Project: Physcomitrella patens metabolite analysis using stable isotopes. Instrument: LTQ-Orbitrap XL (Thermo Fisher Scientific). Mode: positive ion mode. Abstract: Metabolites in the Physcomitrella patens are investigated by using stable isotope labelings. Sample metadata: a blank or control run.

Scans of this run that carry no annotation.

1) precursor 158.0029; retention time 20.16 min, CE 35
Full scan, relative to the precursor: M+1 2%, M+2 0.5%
Peak: 107.0424 / 29
Peak: 117.0408 / 100

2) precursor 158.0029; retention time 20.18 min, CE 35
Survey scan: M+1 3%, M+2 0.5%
Peak: 107.0705 / 28
Peak: 117.0340 / 100

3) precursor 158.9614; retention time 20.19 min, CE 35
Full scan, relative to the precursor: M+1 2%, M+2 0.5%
Peak: 97.0702 / 100
Peak: 100.9335 / 3
Peak: 107.1115 / 8
Peak: 115.0159 / 17
Peak: 117.0564 / 27
Peak: 117.9969 / 9
Peak: 129.0595 / 8

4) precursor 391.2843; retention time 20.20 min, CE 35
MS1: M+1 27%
Peak: 149.1638 / 100
Peak: 167.0507 / 18
Peak: 260.1307 / 9
Peak: 278.8836 / 29
Peak: 372.9562 / 3

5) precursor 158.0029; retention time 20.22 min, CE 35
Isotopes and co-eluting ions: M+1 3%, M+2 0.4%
Peak: 107.0443 / 31
Peak: 117.0519 / 100

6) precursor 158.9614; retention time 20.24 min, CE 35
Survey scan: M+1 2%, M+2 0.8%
Peak: 77.1015 / 8
Peak: 97.0574 / 100
Peak: 100.9414 / 3
Peak: 107.0768 / 6
Peak: 115.0035 / 16
Peak: 117.0448 / 22
Peak: 118.0102 / 8
Peak: 128.9643 / 9

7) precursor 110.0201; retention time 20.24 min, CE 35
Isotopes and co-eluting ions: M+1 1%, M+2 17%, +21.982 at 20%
Peak: 53.0602 / 62
Peak: 68.0558 / 61
Peak: 105.1380 / 85
Peak: 107.1335 / 100

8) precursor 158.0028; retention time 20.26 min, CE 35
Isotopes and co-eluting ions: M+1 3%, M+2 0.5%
Peak: 107.0765 / 29
Peak: 117.0267 / 100

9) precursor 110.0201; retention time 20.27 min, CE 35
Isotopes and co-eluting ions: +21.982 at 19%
Peak: 89.6211 / 100
Peak: 97.9615 / 6
Peak: 98.5750 / 28

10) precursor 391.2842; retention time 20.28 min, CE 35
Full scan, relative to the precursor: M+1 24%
Peak: 149.0871 / 100
Peak: 166.9670 / 26
Peak: 260.0982 / 5
Peak: 278.8698 / 37

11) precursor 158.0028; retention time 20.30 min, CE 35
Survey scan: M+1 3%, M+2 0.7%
Peak: 106.9927 / 28
Peak: 117.0102 / 100

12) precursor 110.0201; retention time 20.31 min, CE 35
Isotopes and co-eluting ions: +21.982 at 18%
Peak: 89.7126 / 100
Peak: 98.4389 / 25

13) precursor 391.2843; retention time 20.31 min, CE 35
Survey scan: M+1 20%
Peak: 149.1465 / 100
Peak: 167.0492 / 21
Peak: 278.9560 / 26

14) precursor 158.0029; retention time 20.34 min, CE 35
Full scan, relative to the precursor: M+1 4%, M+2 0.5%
Peak: 107.0692 / 29
Peak: 117.0732 / 100

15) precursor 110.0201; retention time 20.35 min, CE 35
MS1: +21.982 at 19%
Peak: 89.6104 / 100
Peak: 98.4552 / 33

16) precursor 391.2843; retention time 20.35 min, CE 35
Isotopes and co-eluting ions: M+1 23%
Peak: 149.0524 / 100
Peak: 167.0430 / 20
Peak: 259.2463 / 3
Peak: 260.1125 / 4
Peak: 260.7147 / 4
Peak: 278.9203 / 26
Peak: 373.0713 / 2

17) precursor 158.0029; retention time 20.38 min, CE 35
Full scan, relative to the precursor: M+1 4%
Peak: 107.0581 / 29
Peak: 117.0310 / 100

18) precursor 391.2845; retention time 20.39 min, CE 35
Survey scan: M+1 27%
Peak: 149.0627 / 100
Peak: 167.0508 / 27
Peak: 258.8644 / 2
Peak: 259.7904 / 3
Peak: 279.0158 / 25

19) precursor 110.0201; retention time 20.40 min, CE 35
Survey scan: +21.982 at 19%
Peak: 89.7104 / 100
Peak: 98.4582 / 26

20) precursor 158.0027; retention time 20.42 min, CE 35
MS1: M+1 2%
Peak: 107.0261 / 28
Peak: 117.0013 / 100

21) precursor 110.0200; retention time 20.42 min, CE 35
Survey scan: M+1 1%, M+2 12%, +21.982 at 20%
Peak: 89.7556 / 100
Peak: 98.3888 / 21

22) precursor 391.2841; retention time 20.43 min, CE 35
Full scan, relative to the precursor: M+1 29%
Peak: 149.0349 / 100
Peak: 167.0807 / 23
Peak: 259.7411 / 4
Peak: 279.0247 / 22

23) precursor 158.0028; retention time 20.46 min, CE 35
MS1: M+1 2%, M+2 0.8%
Peak: 107.0519 / 30
Peak: 117.0500 / 100

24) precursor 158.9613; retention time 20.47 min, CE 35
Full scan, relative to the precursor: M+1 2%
Peak: 97.0522 / 100
Peak: 101.0863 / 3
Peak: 107.1029 / 4
Peak: 115.0053 / 19
Peak: 116.9944 / 16
Peak: 117.9739 / 9
Peak: 129.0756 / 9

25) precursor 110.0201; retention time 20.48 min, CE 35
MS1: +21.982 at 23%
Peak: 69.0784 / 51
Peak: 104.1215 / 86
Peak: 105.0400 / 100
Peak: 107.8856 / 40

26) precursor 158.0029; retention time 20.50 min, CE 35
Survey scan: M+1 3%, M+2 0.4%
Peak: 107.0458 / 30
Peak: 117.0706 / 100

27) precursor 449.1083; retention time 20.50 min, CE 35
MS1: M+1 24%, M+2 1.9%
Peak: 329.0870 / 25
Peak: 353.1496 / 22
Peak: 383.1960 / 47
Peak: 395.1618 / 14
Peak: 413.1461 / 20
Peak: 431.1028 / 100

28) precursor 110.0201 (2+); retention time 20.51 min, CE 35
Peak: 89.7614 / 100
Peak: 98.4713 / 20

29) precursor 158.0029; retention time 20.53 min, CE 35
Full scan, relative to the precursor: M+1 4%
Peak: 107.0177 / 28
Peak: 117.0332 / 100

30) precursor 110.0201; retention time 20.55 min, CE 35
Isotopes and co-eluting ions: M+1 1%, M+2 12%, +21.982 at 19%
Peak: 83.0439 / 42
Peak: 105.0518 / 37
Peak: 105.9400 / 46
Peak: 108.0193 / 100

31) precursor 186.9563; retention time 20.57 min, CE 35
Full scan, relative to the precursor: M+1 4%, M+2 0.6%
Peak: 97.0422 / 16
Peak: 115.0067 / 28
Peak: 125.0166 / 22
Peak: 128.9987 / 9
Peak: 143.0174 / 18
Peak: 145.9759 / 100
Peak: 146.9974 / 4
Peak: 163.9074 / 10
Peak: 169.1036 / 3

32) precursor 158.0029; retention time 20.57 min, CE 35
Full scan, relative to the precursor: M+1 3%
Peak: 107.0551 / 32
Peak: 117.0140 / 100

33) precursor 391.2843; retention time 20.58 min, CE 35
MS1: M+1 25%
Peak: 149.0444 / 100
Peak: 167.0532 / 26
Peak: 278.3464 / 5
Peak: 279.0724 / 30

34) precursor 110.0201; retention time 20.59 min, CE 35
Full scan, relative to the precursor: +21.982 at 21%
Peak: 89.6141 / 100
Peak: 98.4350 / 35

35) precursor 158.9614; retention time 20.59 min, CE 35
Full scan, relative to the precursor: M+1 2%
Peak: 97.0502 / 100
Peak: 101.0250 / 3
Peak: 107.1110 / 5
Peak: 114.9425 / 17
Peak: 117.0155 / 17
Peak: 118.0738 / 11
Peak: 128.9851 / 9

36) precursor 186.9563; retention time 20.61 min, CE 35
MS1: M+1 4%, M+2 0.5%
Peak: 97.0709 / 17
Peak: 115.0083 / 28
Peak: 124.9990 / 24
Peak: 128.9844 / 9
Peak: 136.0521 / 2
Peak: 143.0229 / 19
Peak: 145.9711 / 100
Peak: 147.0015 / 5
Peak: 163.9227 / 9
Peak: 169.1349 / 4

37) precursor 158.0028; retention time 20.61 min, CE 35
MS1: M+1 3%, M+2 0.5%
Peak: 107.0211 / 27
Peak: 117.0366 / 100

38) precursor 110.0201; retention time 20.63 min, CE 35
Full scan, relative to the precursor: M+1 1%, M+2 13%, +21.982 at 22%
Peak: 89.6568 / 100
Peak: 98.4389 / 25

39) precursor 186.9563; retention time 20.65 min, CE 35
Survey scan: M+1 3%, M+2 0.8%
Peak: 97.0680 / 18
Peak: 115.0016 / 29
Peak: 125.0015 / 23
Peak: 128.9678 / 9
Peak: 143.0295 / 17
Peak: 145.9837 / 100
Peak: 147.0583 / 5
Peak: 163.9034 / 9
Peak: 169.0932 / 4

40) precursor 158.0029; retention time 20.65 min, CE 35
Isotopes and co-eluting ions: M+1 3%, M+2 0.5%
Peak: 107.0540 / 29
Peak: 117.0246 / 100

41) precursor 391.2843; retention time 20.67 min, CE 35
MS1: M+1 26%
Peak: 149.0923 / 100
Peak: 167.0908 / 23
Peak: 259.8152 / 7
Peak: 278.9093 / 28
Peak: 372.9245 / 2

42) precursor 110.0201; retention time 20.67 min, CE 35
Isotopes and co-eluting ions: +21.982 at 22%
Peak: 81.0318 / 73
Peak: 82.0227 / 36
Peak: 108.0379 / 100

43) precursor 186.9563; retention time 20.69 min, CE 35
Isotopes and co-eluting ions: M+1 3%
Peak: 97.0620 / 18
Peak: 114.9967 / 31
Peak: 125.0156 / 23
Peak: 128.9798 / 9
Peak: 143.0018 / 19
Peak: 145.9668 / 100
Peak: 147.0779 / 5
Peak: 163.9270 / 9
Peak: 169.1810 / 3

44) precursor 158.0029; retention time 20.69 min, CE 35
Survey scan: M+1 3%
Peak: 107.0514 / 29
Peak: 117.0628 / 100

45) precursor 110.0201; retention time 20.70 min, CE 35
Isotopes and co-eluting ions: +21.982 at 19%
Peak: 93.0938 / 14
Peak: 105.0836 / 100
Peak: 105.8795 / 29

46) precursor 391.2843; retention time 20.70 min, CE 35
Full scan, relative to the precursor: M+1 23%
Peak: 149.0882 / 100
Peak: 167.0472 / 20
Peak: 259.8867 / 2
Peak: 278.3223 / 4
Peak: 279.0552 / 25

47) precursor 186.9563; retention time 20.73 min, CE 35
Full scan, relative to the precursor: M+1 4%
Peak: 97.0659 / 17
Peak: 115.0033 / 29
Peak: 125.0070 / 23
Peak: 129.0180 / 9
Peak: 142.1888 / 4
Peak: 143.0572 / 20
Peak: 145.9783 / 100
Peak: 147.0317 / 4
Peak: 163.8801 / 9
Peak: 169.1135 / 3

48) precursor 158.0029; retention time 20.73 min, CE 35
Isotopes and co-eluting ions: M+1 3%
Peak: 107.0376 / 30
Peak: 117.0177 / 100

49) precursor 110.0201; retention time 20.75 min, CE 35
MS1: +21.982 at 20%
Peak: 65.9969 / 69
Peak: 87.0121 / 28
Peak: 104.9754 / 100

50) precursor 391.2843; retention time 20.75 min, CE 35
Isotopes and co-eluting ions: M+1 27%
Peak: 149.0821 / 100
Peak: 167.0392 / 23
Peak: 259.8568 / 5
Peak: 278.8878 / 31
Peak: 373.0292 / 2

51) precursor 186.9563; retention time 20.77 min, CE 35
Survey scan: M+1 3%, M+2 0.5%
Peak: 97.0525 / 16
Peak: 115.0320 / 29
Peak: 125.0330 / 27
Peak: 129.0662 / 9
Peak: 142.1796 / 4
Peak: 143.0455 / 21
Peak: 145.9754 / 100
Peak: 147.0893 / 4
Peak: 163.9149 / 9
Peak: 169.1309 / 4

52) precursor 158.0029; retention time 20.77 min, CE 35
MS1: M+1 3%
Peak: 107.0630 / 27
Peak: 117.0349 / 100

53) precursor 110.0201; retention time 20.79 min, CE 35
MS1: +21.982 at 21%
Peak: 69.0992 / 100
Peak: 69.9325 / 38
Peak: 105.0391 / 58

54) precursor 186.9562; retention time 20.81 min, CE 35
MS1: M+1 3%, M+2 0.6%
Peak: 97.0480 / 16
Peak: 115.1000 / 30
Peak: 125.0149 / 24
Peak: 129.0304 / 9
Peak: 142.1214 / 3
Peak: 143.0410 / 20
Peak: 145.9907 / 100
Peak: 147.0596 / 5
Peak: 163.9362 / 9
Peak: 169.1281 / 3

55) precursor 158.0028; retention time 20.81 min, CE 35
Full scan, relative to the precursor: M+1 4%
Peak: 107.0335 / 32
Peak: 117.0545 / 100

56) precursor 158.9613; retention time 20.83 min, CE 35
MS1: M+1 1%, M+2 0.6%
Peak: 97.0435 / 100
Peak: 101.0124 / 3
Peak: 107.0759 / 5
Peak: 114.9345 / 19
Peak: 117.0544 / 12
Peak: 118.0051 / 9
Peak: 129.0370 / 8

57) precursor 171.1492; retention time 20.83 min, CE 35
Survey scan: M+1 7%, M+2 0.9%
Peak: 71.0202 / 6
Peak: 77.0971 / 22
Peak: 87.0939 / 2
Peak: 99.1224 / 4
Peak: 111.0369 / 11
Peak: 114.1165 / 4
Peak: 125.1436 / 13
Peak: 127.1258 / 11
Peak: 130.1472 / 90
Peak: 139.1839 / 4
Peak: 141.1660 / 4
Peak: 143.0836 / 27
Peak: 153.1676 / 100
Peak: 158.0489 / 3
Peak: 158.8376 / 5
Peak: 165.0775 / 2

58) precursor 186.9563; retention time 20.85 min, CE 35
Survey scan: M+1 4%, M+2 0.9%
Peak: 97.0676 / 17
Peak: 115.0103 / 28
Peak: 125.0113 / 22
Peak: 129.0914 / 8
Peak: 142.1663 / 4
Peak: 143.0285 / 18
Peak: 145.9609 / 100
Peak: 147.0831 / 3
Peak: 163.9225 / 9
Peak: 169.1121 / 3

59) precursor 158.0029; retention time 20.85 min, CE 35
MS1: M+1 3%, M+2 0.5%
Peak: 107.0589 / 29
Peak: 117.0650 / 100

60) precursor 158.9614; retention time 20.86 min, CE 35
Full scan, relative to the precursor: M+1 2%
Peak: 97.0269 / 100
Peak: 101.0866 / 3
Peak: 106.9993 / 4
Peak: 114.9976 / 18
Peak: 117.0169 / 16
Peak: 118.0112 / 8
Peak: 129.0498 / 8

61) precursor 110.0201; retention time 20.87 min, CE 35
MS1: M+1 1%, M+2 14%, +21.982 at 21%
Peak: 89.6138 / 100
Peak: 98.4591 / 33

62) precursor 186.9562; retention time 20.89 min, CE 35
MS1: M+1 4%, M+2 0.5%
Peak: 97.0547 / 18
Peak: 115.0378 / 28
Peak: 125.0028 / 23
Peak: 128.9877 / 9
Peak: 142.0166 / 3
Peak: 143.0053 / 21
Peak: 145.9490 / 100
Peak: 147.0769 / 4
Peak: 163.8913 / 9
Peak: 169.0871 / 3

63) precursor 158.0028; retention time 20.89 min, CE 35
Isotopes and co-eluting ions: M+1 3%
Peak: 107.0425 / 28
Peak: 117.0040 / 100

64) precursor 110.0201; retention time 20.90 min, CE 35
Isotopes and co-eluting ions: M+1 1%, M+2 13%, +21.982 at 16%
Peak: 104.9291 / 9
Peak: 105.9170 / 100
Peak: 106.9323 / 23

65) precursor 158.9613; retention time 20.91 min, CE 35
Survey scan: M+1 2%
Peak: 97.0093 / 100
Peak: 100.9831 / 4
Peak: 107.0041 / 5
Peak: 115.0162 / 19
Peak: 117.0258 / 16
Peak: 118.0918 / 11
Peak: 129.0503 / 9

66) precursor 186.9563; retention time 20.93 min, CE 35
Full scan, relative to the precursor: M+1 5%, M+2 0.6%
Peak: 97.0536 / 17
Peak: 114.9957 / 28
Peak: 124.9931 / 25
Peak: 129.0036 / 9
Peak: 142.1761 / 4
Peak: 143.0504 / 19
Peak: 146.0195 / 100
Peak: 147.0399 / 4
Peak: 163.8862 / 9
Peak: 169.1307 / 3

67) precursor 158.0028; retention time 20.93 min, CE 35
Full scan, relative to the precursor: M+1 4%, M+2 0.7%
Peak: 107.0505 / 30
Peak: 117.0471 / 100

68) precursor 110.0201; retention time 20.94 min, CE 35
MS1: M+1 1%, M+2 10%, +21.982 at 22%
Peak: 89.6609 / 100
Peak: 98.3716 / 26

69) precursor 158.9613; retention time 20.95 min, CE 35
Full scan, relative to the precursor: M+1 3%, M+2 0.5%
Peak: 97.0412 / 100
Peak: 100.9958 / 3
Peak: 107.0609 / 4
Peak: 115.0364 / 19
Peak: 117.0334 / 17
Peak: 118.1321 / 9
Peak: 129.0290 / 9

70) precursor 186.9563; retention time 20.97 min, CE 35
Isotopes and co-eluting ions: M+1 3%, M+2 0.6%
Peak: 97.0741 / 17
Peak: 115.0426 / 27
Peak: 124.9929 / 22
Peak: 128.9963 / 9
Peak: 142.1156 / 3
Peak: 143.0014 / 19
Peak: 145.9604 / 100
Peak: 146.9980 / 4
Peak: 163.8834 / 9
Peak: 169.1656 / 3

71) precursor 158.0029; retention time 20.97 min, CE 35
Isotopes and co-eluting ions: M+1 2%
Peak: 107.0389 / 28
Peak: 117.0462 / 100

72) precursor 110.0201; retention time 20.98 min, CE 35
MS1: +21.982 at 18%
Peak: 97.8521 / 100

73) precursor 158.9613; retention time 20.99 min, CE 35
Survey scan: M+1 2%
Peak: 97.0226 / 100
Peak: 101.0235 / 3
Peak: 107.0596 / 6
Peak: 114.9996 / 19
Peak: 117.0086 / 19
Peak: 118.0984 / 10
Peak: 129.0754 / 9

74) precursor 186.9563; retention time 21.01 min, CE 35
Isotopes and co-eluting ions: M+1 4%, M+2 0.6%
Peak: 97.0730 / 18
Peak: 115.0206 / 28
Peak: 125.0225 / 23
Peak: 129.0174 / 8
Peak: 142.1007 / 3
Peak: 143.0060 / 19
Peak: 145.9525 / 100
Peak: 146.9812 / 4
Peak: 163.8741 / 10
Peak: 169.0432 / 3
